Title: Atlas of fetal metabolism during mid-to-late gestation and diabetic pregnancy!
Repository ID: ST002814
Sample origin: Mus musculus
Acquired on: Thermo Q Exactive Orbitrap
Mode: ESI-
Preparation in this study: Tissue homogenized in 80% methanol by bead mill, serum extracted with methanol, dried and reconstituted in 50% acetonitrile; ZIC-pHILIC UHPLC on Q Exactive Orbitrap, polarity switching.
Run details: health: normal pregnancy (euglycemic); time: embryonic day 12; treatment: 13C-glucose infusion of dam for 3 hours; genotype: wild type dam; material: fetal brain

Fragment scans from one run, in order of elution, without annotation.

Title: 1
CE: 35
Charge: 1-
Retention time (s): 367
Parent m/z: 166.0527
68.9942 → 62
79.9557 → 349
80.9636 → 29
124.0056 → 15
166.0527 → 999
//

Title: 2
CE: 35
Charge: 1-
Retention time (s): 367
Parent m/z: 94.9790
76.9684 → 999
94.9789 → 535
//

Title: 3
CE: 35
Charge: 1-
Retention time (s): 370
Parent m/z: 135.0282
59.0123 → 51
72.9915 → 141
75.0072 → 999
89.0228 → 70
117.0177 → 70
135.0282 → 687
//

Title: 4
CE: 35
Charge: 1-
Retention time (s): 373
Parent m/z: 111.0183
66.0333 → 168
68.9941 → 999
69.0328 → 100
85.0279 → 136
100.0532 → 94
//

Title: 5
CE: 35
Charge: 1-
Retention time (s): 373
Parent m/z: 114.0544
66.0333 → 21
71.0123 → 48
114.0544 → 999
//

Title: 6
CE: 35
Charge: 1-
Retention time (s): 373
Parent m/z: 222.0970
57.0331 → 93
59.0124 → 101
59.9838 → 90
60.9916 → 999
71.0123 → 93
73.0279 → 387
87.0070 → 48
101.0228 → 333
130.0493 → 102
//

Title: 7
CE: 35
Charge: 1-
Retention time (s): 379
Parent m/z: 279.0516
61.0087 → 116
99.0071 → 726
101.0034 → 106
135.0282 → 55
143.0141 → 41
161.0246 → 661
201.0195 → 36
219.0305 → 38
279.0516 → 999
//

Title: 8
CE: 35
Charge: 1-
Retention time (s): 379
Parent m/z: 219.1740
60.9916 → 34
75.0070 → 5
99.0434 → 8
135.0282 → 17
148.9995 → 5
157.0102 → 20
175.0207 → 9
219.1741 → 999
//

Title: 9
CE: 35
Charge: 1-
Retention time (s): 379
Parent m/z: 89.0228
52.9086 → 14
59.0122 → 47
71.0122 → 54
72.9916 → 20
73.0101 → 19
89.0228 → 999
//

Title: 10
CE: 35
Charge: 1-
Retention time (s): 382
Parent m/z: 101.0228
56.9943 → 999
57.0332 → 86
60.9916 → 525
71.0124 → 76
73.0280 → 74
//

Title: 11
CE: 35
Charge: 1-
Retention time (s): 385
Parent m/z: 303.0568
124.0136 → 56
167.0194 → 999
//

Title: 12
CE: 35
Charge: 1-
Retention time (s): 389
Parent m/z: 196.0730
59.0123 → 277
78.9574 → 215
146.0806 → 601
160.8404 → 999
167.0097 → 212
//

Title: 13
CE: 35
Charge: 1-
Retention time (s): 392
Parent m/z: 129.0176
55.0174 → 44
57.0331 → 446
58.9923 → 414
67.0173 → 999
68.9941 → 372
83.0120 → 46
85.0279 → 806
129.0171 → 149
//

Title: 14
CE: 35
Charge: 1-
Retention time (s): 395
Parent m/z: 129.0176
67.0173 → 214
74.0231 → 604
87.0434 → 999
87.0547 → 562
88.0387 → 281
122.9270 → 201
//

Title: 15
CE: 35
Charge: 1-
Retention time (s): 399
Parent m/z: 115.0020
68.9941 → 41
71.0122 → 999
115.0020 → 129
//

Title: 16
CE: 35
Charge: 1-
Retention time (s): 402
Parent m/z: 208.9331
57.0328 → 80
58.9944 → 264
66.9452 → 64
72.9914 → 752
75.9920 → 73
80.9150 → 215
87.0070 → 489
89.0228 → 98
91.0019 → 206
92.9263 → 338
101.0225 → 90
104.9996 → 285
111.0070 → 95
129.0174 → 118
135.0281 → 134
142.9967 → 176
154.9455 → 999
172.9562 → 739
173.0913 → 207
//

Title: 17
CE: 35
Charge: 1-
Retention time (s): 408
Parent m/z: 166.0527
68.9942 → 96
79.9557 → 345
80.9635 → 35
124.0135 → 14
166.0526 → 999
//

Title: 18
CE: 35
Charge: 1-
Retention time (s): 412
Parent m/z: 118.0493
72.0075 → 930
74.0231 → 999
118.0493 → 413
//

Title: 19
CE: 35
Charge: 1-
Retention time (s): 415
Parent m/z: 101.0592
56.9943 → 952
60.9916 → 513
73.0278 → 39
99.0412 → 58
101.0591 → 999
//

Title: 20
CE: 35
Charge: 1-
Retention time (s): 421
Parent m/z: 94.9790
76.9684 → 999
94.9789 → 536
//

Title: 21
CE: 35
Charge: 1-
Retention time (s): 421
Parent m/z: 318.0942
60.9916 → 231
78.9574 → 478
96.9679 → 90
124.9992 → 349
152.9942 → 273
167.0099 → 44
171.0047 → 999
181.0255 → 55
182.0572 → 117
197.0205 → 275
226.0473 → 97
//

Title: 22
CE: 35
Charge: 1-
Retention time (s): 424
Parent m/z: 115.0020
59.0123 → 69
60.9916 → 211
72.0075 → 999
72.9682 → 87
73.0279 → 441
74.0231 → 966
//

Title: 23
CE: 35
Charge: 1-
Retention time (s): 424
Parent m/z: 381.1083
124.0056 → 999
//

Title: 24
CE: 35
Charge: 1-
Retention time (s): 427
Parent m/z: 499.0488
124.0056 → 999
//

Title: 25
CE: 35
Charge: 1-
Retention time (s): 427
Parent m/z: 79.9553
59.9376 → 5
79.9557 → 999
//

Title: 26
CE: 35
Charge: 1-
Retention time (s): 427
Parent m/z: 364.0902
124.0056 → 999
//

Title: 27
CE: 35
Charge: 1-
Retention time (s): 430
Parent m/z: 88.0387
71.0122 → 10
88.0388 → 999
//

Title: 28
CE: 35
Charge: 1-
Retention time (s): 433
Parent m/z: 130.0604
88.0388 → 999
//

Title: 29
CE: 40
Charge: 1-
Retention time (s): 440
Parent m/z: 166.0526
68.9941 → 166
79.9557 → 639
80.9635 → 51
122.0313 → 43
166.0526 → 999
//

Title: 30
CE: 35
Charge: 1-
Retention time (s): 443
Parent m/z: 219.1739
84.0437 → 6
88.0387 → 11
89.0228 → 22
89.0422 → 7
90.0263 → 7
128.0335 → 24
129.0369 → 22
130.0403 → 19
131.0892 → 6
146.0447 → 5
175.0786 → 10
176.0822 → 8
219.1741 → 999
//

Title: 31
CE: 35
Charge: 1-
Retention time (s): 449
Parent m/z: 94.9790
76.9684 → 999
94.9789 → 540
//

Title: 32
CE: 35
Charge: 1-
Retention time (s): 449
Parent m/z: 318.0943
60.9915 → 196
78.9574 → 450
96.9679 → 80
124.0058 → 44
124.9992 → 339
152.9942 → 234
167.0100 → 53
171.0047 → 999
181.0251 → 59
182.0570 → 105
197.0204 → 248
226.0478 → 103
//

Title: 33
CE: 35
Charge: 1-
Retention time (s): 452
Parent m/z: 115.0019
59.0124 → 81
59.9921 → 72
60.9915 → 785
71.0121 → 106
72.0079 → 150
72.9681 → 395
73.0279 → 999
74.0229 → 151
74.9919 → 117
96.0711 → 86
99.0069 → 128
//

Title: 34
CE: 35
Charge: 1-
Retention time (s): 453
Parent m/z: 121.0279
60.0751 → 26
93.0328 → 94
94.9912 → 59
121.0278 → 999
//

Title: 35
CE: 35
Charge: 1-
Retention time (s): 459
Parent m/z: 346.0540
78.9574 → 999
96.9680 → 363
124.0057 → 58
134.0454 → 125
150.9784 → 48
//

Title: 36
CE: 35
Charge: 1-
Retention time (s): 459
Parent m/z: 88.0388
71.0121 → 7
88.0388 → 999
//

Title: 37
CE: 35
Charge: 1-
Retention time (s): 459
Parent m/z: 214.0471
78.9574 → 608
140.0101 → 999
152.9942 → 246
214.0473 → 377
//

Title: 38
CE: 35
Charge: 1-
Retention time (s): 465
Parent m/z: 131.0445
67.9032 → 60
71.0122 → 173
72.0154 → 122
72.0880 → 59
73.0187 → 71
80.9635 → 163
82.8767 → 69
88.0388 → 328
89.0422 → 999
90.0455 → 245
90.9698 → 185
115.0023 → 110
116.0054 → 261
117.0090 → 225
//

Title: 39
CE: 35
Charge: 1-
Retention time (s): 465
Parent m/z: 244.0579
60.9915 → 635
78.9574 → 999
95.9601 → 265
96.9679 → 710
122.9835 → 254
152.0102 → 193
//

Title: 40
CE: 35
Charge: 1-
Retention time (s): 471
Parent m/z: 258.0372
74.0231 → 54
97.9922 → 43
100.8989 → 46
102.0545 → 233
110.9840 → 74
128.0334 → 287
146.0443 → 999
197.0195 → 47
//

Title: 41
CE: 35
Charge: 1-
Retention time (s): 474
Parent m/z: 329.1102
102.0543 → 290
128.0336 → 343
146.0442 → 999
//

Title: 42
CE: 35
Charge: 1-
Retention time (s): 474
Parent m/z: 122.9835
78.9574 → 999
122.9836 → 54
//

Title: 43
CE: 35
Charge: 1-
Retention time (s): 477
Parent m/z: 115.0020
68.9942 → 70
71.0122 → 999
71.0486 → 58
72.0155 → 108
115.0019 → 85
//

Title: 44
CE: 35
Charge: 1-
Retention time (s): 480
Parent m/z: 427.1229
60.9916 → 227
78.9574 → 422
95.9601 → 47
96.9679 → 999
122.9835 → 176
152.0103 → 73
//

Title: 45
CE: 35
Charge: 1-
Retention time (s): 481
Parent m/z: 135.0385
73.0190 → 127
74.0224 → 56
75.0071 → 174
90.0455 → 999
91.0489 → 468
109.9403 → 42
117.0281 → 77
118.0121 → 391
135.0387 → 677
//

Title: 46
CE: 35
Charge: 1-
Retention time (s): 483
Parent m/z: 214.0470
78.9574 → 588
140.0100 → 999
152.9942 → 218
214.0473 → 376
//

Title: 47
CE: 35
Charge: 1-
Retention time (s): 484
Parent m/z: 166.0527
68.9942 → 156
78.9572 → 18
79.9557 → 378
80.9634 → 33
122.0229 → 19
124.0057 → 338
149.0009 → 26
166.0526 → 999
//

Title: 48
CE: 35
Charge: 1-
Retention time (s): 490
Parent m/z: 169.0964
78.9574 → 999
96.9679 → 65
//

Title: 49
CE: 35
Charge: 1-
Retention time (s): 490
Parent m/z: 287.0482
88.0388 → 213
115.0022 → 63
132.0285 → 999
//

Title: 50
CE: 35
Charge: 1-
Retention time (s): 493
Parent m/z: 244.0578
60.9916 → 614
78.9574 → 999
95.9601 → 281
96.9680 → 671
122.9836 → 255
138.9782 → 50
152.0103 → 190
//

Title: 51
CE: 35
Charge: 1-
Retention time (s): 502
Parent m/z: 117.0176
60.9915 → 90
71.0123 → 55
73.0279 → 999
74.0312 → 96
99.0072 → 83
117.0176 → 226
//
